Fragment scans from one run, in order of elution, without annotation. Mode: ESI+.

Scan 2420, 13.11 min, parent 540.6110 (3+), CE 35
# abundant (over 50%)
336.017	411.080
# less abundant (15 to 50%)
231.456	278.142	319.170	336.822	443.232	444.072	450.181	736.683	761.921
# low abundance (up to 15%)
292.181	412.167	440.085	479.120	524.999	812.166	1359.888

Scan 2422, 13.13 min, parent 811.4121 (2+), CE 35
# abundant (over 50%)
680.153	737.089
# less abundant (15 to 50%)
736.331	788.206	1165.522
# low abundance (up to 15%)
666.149	680.996	722.676	723.441	727.845	789.089	793.404	794.079	801.768	1066.465	1164.526	1166.492	1221.614

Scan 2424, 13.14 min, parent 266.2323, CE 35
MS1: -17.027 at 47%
# abundant (over 50%)
202.052	238.002
# less abundant (15 to 50%)
248.219	249.234	251.055
# low abundance (up to 15%)
161.053	166.024	167.107	174.222	177.000	191.841	192.982	199.947	207.185	220.136	223.101	225.026	239.087

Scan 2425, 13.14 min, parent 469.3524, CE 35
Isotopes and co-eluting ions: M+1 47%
# abundant (over 50%)
427.873	451.273
# less abundant (15 to 50%)
216.995	267.076	307.060	308.326	340.182	348.075	364.117	378.129	405.002	433.113	447.767
# low abundance (up to 15%)
172.962	365.379	424.520	450.314	452.513

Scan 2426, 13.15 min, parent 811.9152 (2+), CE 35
# abundant (over 50%)
737.010
# less abundant (15 to 50%)
680.235	681.055	737.965	788.690
# low abundance (up to 15%)
666.638	722.784	723.404	789.556	793.749	794.543	802.328	1066.577	1067.547	1164.805	1165.604	1166.556	1222.583

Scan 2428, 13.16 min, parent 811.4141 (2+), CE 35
# abundant (over 50%)
736.658
# less abundant (15 to 50%)
679.858	680.530	737.523	788.557
# low abundance (up to 15%)
666.163	722.593	727.730	787.830	793.203	793.913	994.454	1065.500	1066.412	1164.553	1165.609	1221.495	1222.480

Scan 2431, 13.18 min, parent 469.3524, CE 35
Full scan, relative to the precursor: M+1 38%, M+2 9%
# abundant (over 50%)
422.996	427.735	450.429	451.159
# less abundant (15 to 50%)
239.010	240.896	242.290	340.243	368.157	371.058	405.356	423.841	425.046	440.711	445.389	452.812	459.988	460.897

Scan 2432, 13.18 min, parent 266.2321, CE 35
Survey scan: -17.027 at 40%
# abundant (over 50%)
237.948
# less abundant (15 to 50%)
202.018	222.202	248.122	249.167	250.955
# low abundance (up to 15%)
136.116	138.020	166.075	176.974	192.079	193.146	206.899	220.091	223.145	225.124	239.054	249.986

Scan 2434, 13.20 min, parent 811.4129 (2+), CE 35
# abundant (over 50%)
736.995
# less abundant (15 to 50%)
680.211
# low abundance (up to 15%)
666.185	680.990	722.824	728.190	736.335	737.936	788.282	789.026	794.010	1065.550	1066.593	1164.536	1165.566	1166.695	1221.581	1222.550

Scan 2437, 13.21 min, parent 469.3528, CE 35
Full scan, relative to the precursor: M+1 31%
# abundant (over 50%)
307.027	412.691	451.009	456.919
# less abundant (15 to 50%)
181.055	195.198	283.885	307.986	317.130	337.107	347.085	384.112	394.252	410.769	415.032	423.238	427.924	452.355

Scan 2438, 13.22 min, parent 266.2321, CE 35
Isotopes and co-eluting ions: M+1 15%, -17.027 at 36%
# abundant (over 50%)
202.034	238.061
# less abundant (15 to 50%)
192.187	220.077	248.082	249.115	251.037
# low abundance (up to 15%)
129.139	166.136	174.142	175.148	194.091	222.182	223.198	225.099	230.098	233.962	250.157

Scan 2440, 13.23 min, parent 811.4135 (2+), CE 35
# abundant (over 50%)
680.141	737.014
# less abundant (15 to 50%)
722.718	736.344	788.267	1165.560
# low abundance (up to 15%)
666.203	666.964	680.981	723.551	737.940	793.197	794.071	1065.553	1066.559	1164.497	1221.490	1222.603

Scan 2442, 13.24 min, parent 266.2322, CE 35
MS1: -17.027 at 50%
# abundant (over 50%)
201.997	238.007
# less abundant (15 to 50%)
225.091	248.177	249.086	250.117	251.051
# low abundance (up to 15%)
173.892	175.059	177.125	189.183	191.924	193.021	220.174	221.245	222.004	223.025	229.945

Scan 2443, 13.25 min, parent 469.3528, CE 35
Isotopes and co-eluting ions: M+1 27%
# abundant (over 50%)
308.085	412.368	451.903
# less abundant (15 to 50%)
320.156	320.866	337.104	340.043	343.726	376.239	392.230	405.150	409.074	410.411	411.741	423.089	427.145	451.271	460.922

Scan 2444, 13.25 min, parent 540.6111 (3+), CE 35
# abundant (over 50%)
337.391	443.208	522.205	736.309
# less abundant (15 to 50%)
215.026	307.966	336.015	348.229	387.837	404.933	407.118	411.183	425.628	485.738	497.928	523.192	679.974	710.906

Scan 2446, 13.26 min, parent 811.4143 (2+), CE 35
# abundant (over 50%)
680.351	736.756
# less abundant (15 to 50%)
737.481	788.270	1165.611
# low abundance (up to 15%)
666.153	666.948	671.549	723.000	727.765	789.021	793.329	794.048	1065.437	1066.455	1164.609	1166.567	1222.604

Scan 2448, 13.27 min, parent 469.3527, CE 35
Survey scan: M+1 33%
# abundant (over 50%)
308.133	354.119	371.362	378.898	424.518	451.198	452.131
# less abundant (15 to 50%)
145.020	221.115	245.303	307.010	332.961	347.967	355.231	394.374	397.113	418.702	425.309

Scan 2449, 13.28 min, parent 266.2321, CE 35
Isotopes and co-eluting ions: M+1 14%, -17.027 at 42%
# abundant (over 50%)
238.018
# less abundant (15 to 50%)
201.962	225.086	248.069	249.184	251.087
# low abundance (up to 15%)
103.911	166.097	167.126	174.189	180.042	222.106	223.089	224.087	230.162	238.997	250.133	254.198

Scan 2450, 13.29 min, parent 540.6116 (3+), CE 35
# abundant (over 50%)
736.744
# low abundance (up to 15%)
183.044	308.444	362.044	404.859	408.145	410.105	411.302	412.016	465.292	488.886	491.552	498.125	510.075	525.683	527.276	679.953	1038.469

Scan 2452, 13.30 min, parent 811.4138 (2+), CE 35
# abundant (over 50%)
680.125	736.689
# less abundant (15 to 50%)
737.472	788.202	1165.683
# low abundance (up to 15%)
666.049	681.024	722.747	793.133	794.052	801.821	994.410	1065.461	1066.412	1164.569	1166.674	1221.609	1222.650

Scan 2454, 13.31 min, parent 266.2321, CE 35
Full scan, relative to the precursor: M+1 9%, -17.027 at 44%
# abundant (over 50%)
201.978	238.043
# less abundant (15 to 50%)
225.084	248.003	249.114	250.168	251.084
# low abundance (up to 15%)
138.148	166.035	166.883	174.050	192.105	194.026	219.907	221.197	222.088	223.117	243.001

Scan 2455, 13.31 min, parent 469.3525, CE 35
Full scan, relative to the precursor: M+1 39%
# abundant (over 50%)
451.145
# less abundant (15 to 50%)
179.178	354.065	381.164	389.843	412.344	421.293	428.108
# low abundance (up to 15%)
285.347	307.069	308.233	351.168	379.276	410.039	422.911	437.780	439.096	452.195

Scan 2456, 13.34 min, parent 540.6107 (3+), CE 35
# abundant (over 50%)
736.178
# less abundant (15 to 50%)
410.957	496.651	511.456	522.548
# low abundance (up to 15%)
236.977	329.505	337.290	349.192	404.397	411.611	443.504	444.463	465.080	497.381	529.536	646.745	1330.493

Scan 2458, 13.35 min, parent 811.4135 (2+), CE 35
# abundant (over 50%)
736.676
# less abundant (15 to 50%)
680.141	737.525	788.067
# low abundance (up to 15%)
665.809	666.417	680.936	722.695	789.023	792.939	793.703	801.812	1065.522	1066.569	1164.578	1165.540	1166.520	1221.630

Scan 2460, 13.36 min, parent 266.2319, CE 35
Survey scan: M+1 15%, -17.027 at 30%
# abundant (over 50%)
202.125	237.928
# less abundant (15 to 50%)
248.092	249.007	251.080
# low abundance (up to 15%)
166.093	167.103	173.962	192.785	203.130	220.280	223.026	225.122	226.027	239.044	250.214	252.221	257.189

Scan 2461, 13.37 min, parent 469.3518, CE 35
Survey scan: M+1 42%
# abundant (over 50%)
307.066	308.142	412.345	450.953	459.901
# less abundant (15 to 50%)
243.277	267.140	311.250	315.189	333.168	366.916	379.148	409.207	417.121	424.116
# low abundance (up to 15%)
293.162	350.949	359.082

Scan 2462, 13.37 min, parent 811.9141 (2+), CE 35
# abundant (over 50%)
680.500	736.743	737.491
# less abundant (15 to 50%)
788.687	794.133	1165.537
# low abundance (up to 15%)
666.211	666.921	681.440	722.838	723.612	802.245	1066.564	1067.606	1164.518	1166.599	1222.584	1223.585

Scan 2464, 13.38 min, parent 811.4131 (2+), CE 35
# abundant (over 50%)
680.243	736.672
# less abundant (15 to 50%)
666.146	737.491	788.368	1165.551
# low abundance (up to 15%)
681.051	722.749	723.476	789.099	793.195	793.842	801.872	1065.441	1066.491	1164.493	1166.646	1222.629

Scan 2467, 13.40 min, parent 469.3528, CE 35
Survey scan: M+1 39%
# abundant (over 50%)
308.197	451.135
# less abundant (15 to 50%)
182.116	298.344	393.913	411.895	423.247	425.202	443.466
# low abundance (up to 15%)
226.106	314.866	338.959	368.895	427.070	427.961	433.718	441.395	463.148

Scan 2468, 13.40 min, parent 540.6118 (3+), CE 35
# abundant (over 50%)
411.043
# less abundant (15 to 50%)
378.447	522.112	525.643	736.476
# low abundance (up to 15%)
307.976	317.134	336.032	345.379	348.243	412.068	465.367	496.306	499.052	504.040	507.294	530.969	782.559

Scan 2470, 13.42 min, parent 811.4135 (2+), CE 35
# abundant (over 50%)
736.648
# less abundant (15 to 50%)
679.805	680.493	737.458	788.218	1164.517
# low abundance (up to 15%)
666.183	722.754	788.924	793.285	794.010	801.743	1065.500	1066.495	1165.531	1166.514	1221.634	1222.629

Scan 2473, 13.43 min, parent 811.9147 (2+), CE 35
# abundant (over 50%)
680.280	736.873
# less abundant (15 to 50%)
666.619	681.122	737.551	788.525	1165.603
# low abundance (up to 15%)
722.865	723.603	728.180	793.309	794.158	802.183	1065.495	1066.454	1164.580	1166.601	1222.626

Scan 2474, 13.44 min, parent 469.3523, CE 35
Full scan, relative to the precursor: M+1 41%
# abundant (over 50%)
451.064
# less abundant (15 to 50%)
279.177	290.003	308.097	340.101	353.656	386.996	394.369	407.267	428.007	450.079
# low abundance (up to 15%)
179.090	205.006	231.250	286.190	307.047	367.010	440.849

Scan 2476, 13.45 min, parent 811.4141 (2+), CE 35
# abundant (over 50%)
736.646
# less abundant (15 to 50%)
680.077	737.389	788.176
# low abundance (up to 15%)
666.105	680.972	722.302	723.084	727.717	788.914	793.249	794.073	1065.490	1066.463	1164.510	1165.571	1221.599	1222.597

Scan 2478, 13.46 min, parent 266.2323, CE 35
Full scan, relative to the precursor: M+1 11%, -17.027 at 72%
# abundant (over 50%)
202.011	237.957
# less abundant (15 to 50%)
166.041	222.823	248.004	249.138	251.035
# low abundance (up to 15%)
174.170	192.131	195.042	210.152	219.987	221.089	225.201	231.051	235.758	239.296	250.115

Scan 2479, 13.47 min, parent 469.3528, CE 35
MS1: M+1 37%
# abundant (over 50%)
308.213	451.054
# less abundant (15 to 50%)
318.837	340.246	408.884	425.141
# low abundance (up to 15%)
292.097	304.023	314.977	331.087	363.137	366.202	369.105	389.122	407.367	424.019	427.734	433.288

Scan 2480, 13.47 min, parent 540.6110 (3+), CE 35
# abundant (over 50%)
411.161
# less abundant (15 to 50%)
308.089	336.080	348.338	492.310	522.187	736.467
# low abundance (up to 15%)
215.257	327.256	336.810	379.161	476.032	494.938	497.566	523.008	524.877	582.831	603.622

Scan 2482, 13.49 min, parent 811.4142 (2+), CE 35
# abundant (over 50%)
680.169	736.656
# less abundant (15 to 50%)
737.484	788.223	1165.550
# low abundance (up to 15%)
666.132	666.836	680.977	722.706	723.445	788.953	793.585	1065.550	1066.488	1164.566	1166.590	1221.600	1222.627

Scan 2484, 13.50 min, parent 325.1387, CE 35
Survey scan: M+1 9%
# abundant (over 50%)
146.063	268.179	307.912
# less abundant (15 to 50%)
269.177
# low abundance (up to 15%)
212.008	213.208	261.127	282.031	304.964	305.828	306.950

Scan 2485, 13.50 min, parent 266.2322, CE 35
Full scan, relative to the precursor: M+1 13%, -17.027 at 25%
# abundant (over 50%)
201.985	238.006
# less abundant (15 to 50%)
248.147	249.037	251.078
# low abundance (up to 15%)
141.188	145.189	166.094	167.188	173.992	192.101	202.935	222.143	223.130	224.146	225.120	239.041	250.078

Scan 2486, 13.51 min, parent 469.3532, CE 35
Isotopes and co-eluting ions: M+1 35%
# abundant (over 50%)
308.151
# less abundant (15 to 50%)
340.238	451.064
# low abundance (up to 15%)
245.207	247.145	319.246	337.093	348.816	351.170	353.334	363.878	378.982	379.912	394.155	415.069	423.789	428.148	452.363

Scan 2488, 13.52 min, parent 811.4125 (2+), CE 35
# abundant (over 50%)
736.654
# less abundant (15 to 50%)
679.838	680.544	737.442	788.139
# low abundance (up to 15%)
666.179	722.711	788.932	793.133	794.028	801.721	1065.500	1066.517	1164.552	1165.589	1166.706	1221.585	1222.610

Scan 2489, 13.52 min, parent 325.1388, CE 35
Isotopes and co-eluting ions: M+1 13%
# abundant (over 50%)
146.111	268.202	307.966
# less abundant (15 to 50%)
269.276	307.062
# low abundance (up to 15%)
212.111

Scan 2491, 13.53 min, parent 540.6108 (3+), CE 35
# abundant (over 50%)
411.190	582.803	736.420
# less abundant (15 to 50%)
337.143	378.340	404.729	494.123	509.431	523.190	531.031	607.774	677.781	727.027
# low abundance (up to 15%)
298.251	473.106	477.034	512.362	812.629

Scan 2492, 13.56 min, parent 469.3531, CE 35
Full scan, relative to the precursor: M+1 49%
# abundant (over 50%)
307.145	308.052	315.156	340.298
# less abundant (15 to 50%)
175.147	179.174	235.136	319.334	329.897	377.126	390.131	394.048	411.041	423.239	425.256	427.759	450.895
# low abundance (up to 15%)
305.887

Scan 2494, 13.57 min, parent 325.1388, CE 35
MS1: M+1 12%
# abundant (over 50%)
146.139	307.918
# less abundant (15 to 50%)
268.185	269.177
# low abundance (up to 15%)
212.209	307.201

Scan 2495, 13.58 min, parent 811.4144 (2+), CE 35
# abundant (over 50%)
736.625
# less abundant (15 to 50%)
680.128	737.544
# low abundance (up to 15%)
665.748	666.522	681.007	722.663	787.796	788.504	793.353	794.115	1065.479	1066.438	1164.533	1165.562	1166.597	1221.677	1222.626

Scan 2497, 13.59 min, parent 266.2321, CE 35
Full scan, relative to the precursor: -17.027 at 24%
# abundant (over 50%)
238.009
# less abundant (15 to 50%)
202.043	248.119	249.118	250.984
# low abundance (up to 15%)
133.128	166.083	167.065	174.175	174.995	193.066	210.149	223.051	225.203	239.121	250.125	257.136	257.768

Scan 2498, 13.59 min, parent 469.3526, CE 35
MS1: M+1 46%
# abundant (over 50%)
307.179	308.255	412.186
# less abundant (15 to 50%)
340.139	393.978	410.840	419.089	451.190
# low abundance (up to 15%)
305.165	315.125	325.082	353.701	365.791	369.153	394.929	423.990	425.213	452.127

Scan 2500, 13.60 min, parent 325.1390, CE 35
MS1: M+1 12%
# abundant (over 50%)
146.112	307.961
# less abundant (15 to 50%)
268.177	269.306	307.287
# low abundance (up to 15%)
306.360

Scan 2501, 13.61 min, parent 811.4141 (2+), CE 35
# abundant (over 50%)
680.130	736.688
# less abundant (15 to 50%)
737.452	788.204	1165.536
# low abundance (up to 15%)
666.480	680.936	722.758	728.069	789.214	793.571	802.215	1065.479	1066.607	1164.486	1166.575	1221.521	1222.565

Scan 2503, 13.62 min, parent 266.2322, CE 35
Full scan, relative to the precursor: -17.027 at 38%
# abundant (over 50%)
238.067	251.090
# less abundant (15 to 50%)
202.008	225.122	249.142
# low abundance (up to 15%)
167.167	174.174	175.110	192.213	193.191	195.134	222.151	223.245	239.081	242.096	248.147	250.050	252.276

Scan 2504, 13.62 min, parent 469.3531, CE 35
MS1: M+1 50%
# abundant (over 50%)
307.232	340.186	454.364
# less abundant (15 to 50%)
247.069	352.377	368.036	386.026	394.240	412.416	451.084	452.207
# low abundance (up to 15%)
308.334	331.215	332.283	351.297	353.162	423.065	438.254

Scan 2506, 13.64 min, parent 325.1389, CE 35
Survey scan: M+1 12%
# abundant (over 50%)
146.109	307.809
# less abundant (15 to 50%)
268.183	269.223
# low abundance (up to 15%)
306.199	306.801

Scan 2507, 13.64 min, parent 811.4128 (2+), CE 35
# abundant (over 50%)
680.194	736.668
# less abundant (15 to 50%)
737.473	788.551	1164.524
# low abundance (up to 15%)
666.150	681.131	722.716	723.474	787.883	793.612	994.451	1065.460	1066.454	1165.541	1166.559	1221.501	1222.633

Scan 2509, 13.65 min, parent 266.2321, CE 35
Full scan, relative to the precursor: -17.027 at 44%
# abundant (over 50%)
202.017	237.995
# less abundant (15 to 50%)
248.231	248.984	251.095
# low abundance (up to 15%)
138.078	166.137	167.193	173.997	175.039	203.105	220.154	222.147	225.132	236.087	238.924	250.020	253.141

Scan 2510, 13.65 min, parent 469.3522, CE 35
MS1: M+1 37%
# abundant (over 50%)
257.312	439.930	450.758	460.012
# less abundant (15 to 50%)
174.042	235.296	251.131	307.303	350.798	408.280	413.202	423.301	425.187	427.686	433.056	448.836	451.367	454.981

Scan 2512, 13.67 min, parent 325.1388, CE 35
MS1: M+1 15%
# abundant (over 50%)
146.155	308.002
# less abundant (15 to 50%)
307.185
# low abundance (up to 15%)
268.151	269.188	306.202

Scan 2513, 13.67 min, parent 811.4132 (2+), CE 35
# abundant (over 50%)
680.148	736.678
# less abundant (15 to 50%)
737.556	788.245
# low abundance (up to 15%)
665.696	666.498	680.992	722.743	789.035	793.485	794.097	801.897	1065.398	1066.482	1164.555	1165.611	1221.539	1222.558

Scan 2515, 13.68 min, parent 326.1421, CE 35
# abundant (over 50%)
147.140	269.205	270.186	282.073	308.988
# less abundant (15 to 50%)
146.177	268.272	307.991
# low abundance (up to 15%)
151.088	215.134	227.272	229.137	233.142	260.985	280.245	284.771	296.159	298.089

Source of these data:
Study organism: Brassica oleracea var. capitata
Acquired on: LTQ-FT (Thermo Fisher Scientific)
Sample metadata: organism: Brassica oleracea var. capitata; cultivar: T-767; tissue: leaf
Title: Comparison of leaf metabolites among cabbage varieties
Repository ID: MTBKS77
